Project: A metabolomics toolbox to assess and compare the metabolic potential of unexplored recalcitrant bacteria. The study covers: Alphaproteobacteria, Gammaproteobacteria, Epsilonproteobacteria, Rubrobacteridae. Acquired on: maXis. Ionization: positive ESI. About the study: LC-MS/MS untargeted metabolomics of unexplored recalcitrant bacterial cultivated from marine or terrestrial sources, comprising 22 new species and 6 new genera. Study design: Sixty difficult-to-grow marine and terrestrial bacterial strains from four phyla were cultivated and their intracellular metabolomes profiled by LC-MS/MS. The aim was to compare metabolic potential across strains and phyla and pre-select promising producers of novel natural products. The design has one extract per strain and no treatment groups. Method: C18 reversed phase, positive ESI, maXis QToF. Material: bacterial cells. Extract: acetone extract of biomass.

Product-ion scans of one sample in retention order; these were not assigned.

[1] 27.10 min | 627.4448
- above 50% of base peak: 627.4446
- below 5%: 309.2797, 311.2945

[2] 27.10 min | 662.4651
- above 50% of base peak: 662.4655
- 5-20%: 627.4442
- below 5%: 309.2794, 337.3104, 627.9453, 628.4478, 660.4769

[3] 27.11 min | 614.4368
- above 50% of base peak: 614.4374
- below 5%: 311.2955

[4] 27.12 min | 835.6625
- above 50% of base peak: 835.6634
- below 5%: 767.5203, 768.0223

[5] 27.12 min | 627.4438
- above 50% of base peak: 627.4439
- below 5%: 309.2804, 311.2949

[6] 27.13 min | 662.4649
- above 50% of base peak: 662.4649
- 5-20%: 627.4435
- below 5%: 309.2798, 310.2827, 337.3106, 627.9448, 628.4489, 660.4784

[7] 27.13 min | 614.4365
- above 50% of base peak: 614.4372
- below 5%: 613.4304, 614.7505

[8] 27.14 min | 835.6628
- above 50% of base peak: 835.6644
- below 5%: 767.5199, 768.0189, 833.5658, 833.6489

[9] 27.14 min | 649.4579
- above 50% of base peak: 649.4565
- below 5%: 309.2804, 614.4360, 614.9395, 647.4353

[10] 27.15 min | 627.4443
- above 50% of base peak: 627.4442
- below 5%: 309.2798, 311.2943

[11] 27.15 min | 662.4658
- above 50% of base peak: 662.4658
- below 5%: 309.2792, 310.2829, 337.3100, 627.4451, 627.9451, 628.4492

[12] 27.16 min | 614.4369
- above 50% of base peak: 614.4368
- below 5%: 283.2638, 311.2944

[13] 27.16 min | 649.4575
- above 50% of base peak: 649.4573
- below 5%: 309.2791, 311.2952, 614.4376, 614.9395, 615.4377, 647.4348

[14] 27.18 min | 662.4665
- above 50% of base peak: 662.4653
- below 5%: 309.2794, 310.2838, 337.3105, 338.3141, 627.4440, 627.9470, 628.4464

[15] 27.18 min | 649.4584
- above 50% of base peak: 649.4568
- below 5%: 309.2784, 311.2933, 614.4372, 614.9402

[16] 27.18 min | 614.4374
- above 50% of base peak: 614.4367
- below 5%: 283.2642, 311.2977

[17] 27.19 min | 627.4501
- above 50% of base peak: 627.4451
- below 5%: 309.2791, 311.2949

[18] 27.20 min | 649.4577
- above 50% of base peak: 649.4581
- below 5%: 309.2798, 310.2834, 311.2952, 312.2991, 614.4382, 614.9376

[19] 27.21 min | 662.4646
- above 50% of base peak: 662.4664
- below 5%: 309.2799, 310.2824, 337.3112, 627.4460, 627.9473, 628.4509

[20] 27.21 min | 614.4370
- above 50% of base peak: 614.4380
- below 5%: 283.2638, 311.2959

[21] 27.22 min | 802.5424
- above 50% of base peak: 802.5431
- 5-20%: 309.2804, 800.0671
- below 5%: 310.2839, 767.5179, 768.0215, 768.5281, 800.5695

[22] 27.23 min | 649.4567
- above 50% of base peak: 649.4574
- below 5%: 309.2792, 310.2821, 311.2959, 312.2976

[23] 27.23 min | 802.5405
- above 50% of base peak: 802.5427
- 5-20%: 309.2795
- below 5%: 310.2814, 767.5217, 800.0659, 800.5668

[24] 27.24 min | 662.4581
- above 50% of base peak: 662.4661
- below 5%: 309.2802, 337.3114, 627.4443, 627.9481, 628.4510

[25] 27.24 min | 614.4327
- above 50% of base peak: 614.4363
- below 5%: 283.2635, 311.2954, 611.9100

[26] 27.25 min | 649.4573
- above 50% of base peak: 649.4572
- below 5%: 309.2794, 310.2829, 311.2952

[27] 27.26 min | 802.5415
- above 50% of base peak: 802.5406
- 5-20%: 309.2793
- below 5%: 310.2822, 649.4568, 800.0649, 800.5657

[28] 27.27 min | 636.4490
- above 50% of base peak: 636.4495
- below 5%: 226.9517, 283.2623, 311.2934, 634.4550

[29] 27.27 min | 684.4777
- above 50% of base peak: 684.4785
- 20-50%: 649.4573, 649.9595
- 5-20%: 650.4602
- below 5%: 309.2789, 337.3123, 650.9628, 682.0031, 682.4922

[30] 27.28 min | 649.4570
- above 50% of base peak: 649.4576
- below 5%: 309.2795, 310.2836, 311.2951, 312.2990

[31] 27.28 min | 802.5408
- above 50% of base peak: 802.5413
- 5-20%: 309.2790
- below 5%: 69.0699, 310.2825, 649.4559, 800.0641, 800.5641

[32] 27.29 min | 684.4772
- above 50% of base peak: 684.4780
- 20-50%: 649.4574
- 5-20%: 649.9582, 650.4609
- below 5%: 309.2805, 310.2841, 337.3084, 650.9634, 682.0024, 682.4971

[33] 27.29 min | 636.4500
- above 50% of base peak: 636.4489
- below 5%: 283.2639, 311.2943, 312.2992, 634.4581

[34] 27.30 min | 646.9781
- above 50% of base peak: 309.2791, 311.2943
- 20-50%: 310.2819, 312.2977
- 5-20%: 81.0700, 265.2528, 614.4383, 645.4761
- below 5%: 83.0850, 95.0853

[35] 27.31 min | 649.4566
- above 50% of base peak: 649.4567
- below 5%: 309.2794, 310.2835, 311.2951, 312.2983

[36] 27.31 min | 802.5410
- above 50% of base peak: 802.5410
- 5-20%: 309.2793
- below 5%: 310.2830, 800.0629, 800.5635

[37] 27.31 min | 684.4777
- above 50% of base peak: 684.4781
- 5-20%: 649.4568, 649.9593, 650.4619
- below 5%: 309.2791, 337.3104, 650.9633, 651.4613, 682.0019, 682.4999

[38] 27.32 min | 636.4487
- above 50% of base peak: 636.4492
- 5-20%: 226.9514
- below 5%: 90.9769, 283.2633, 294.9393, 311.2953, 362.9268, 634.4263, 634.4565

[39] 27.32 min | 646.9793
- above 50% of base peak: 309.2794, 311.2951
- 20-50%: 312.2985, 614.4368
- 5-20%: 199.0933, 226.9513, 271.1520, 310.2814, 614.9362, 615.4380

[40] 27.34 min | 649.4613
- above 50% of base peak: 649.4573
- below 5%: 90.9764, 107.9666, 158.9633, 226.9515, 242.9252, 243.9425, 311.2944, 362.9277, 614.4348

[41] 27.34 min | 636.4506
- above 50% of base peak: 226.9519
- 20-50%: 90.9767, 362.9269
- 5-20%: 158.9643, 294.9394, 430.9150, 636.4489
- below 5%: 227.9556

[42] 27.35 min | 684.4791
- above 50% of base peak: 684.4782
- 20-50%: 649.4566, 649.9579
- 5-20%: 90.9765, 226.9518, 650.4608
- below 5%: 650.9607

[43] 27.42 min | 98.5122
- above 50% of base peak: 77.9985, 87.0038
- 20-50%: 72.9369, 81.9371, 82.9964, 88.0042
- 5-20%: 55.9343, 57.9346, 78.9986, 96.0092

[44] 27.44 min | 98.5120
- above 50% of base peak: 77.9986, 87.0039
- 20-50%: 72.9368, 81.9370, 82.9964, 88.0043
- 5-20%: 55.9340, 68.9935, 78.9989, 96.0095

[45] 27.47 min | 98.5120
- above 50% of base peak: 77.9986, 87.0039
- 20-50%: 72.9368, 81.9373, 82.9965
- 5-20%: 68.9932, 78.9985, 88.0042, 96.0092, 97.0095

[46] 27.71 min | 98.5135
- above 50% of base peak: 77.9986, 87.0038
- 20-50%: 72.9367, 81.9372, 82.9963
- 5-20%: 68.9930, 86.0058, 96.0091, 96.9993

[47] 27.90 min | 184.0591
- above 50% of base peak: 97.9688
- 20-50%: 141.9586
- 5-20%: 56.9422, 113.9640
- below 5%: 127.9737
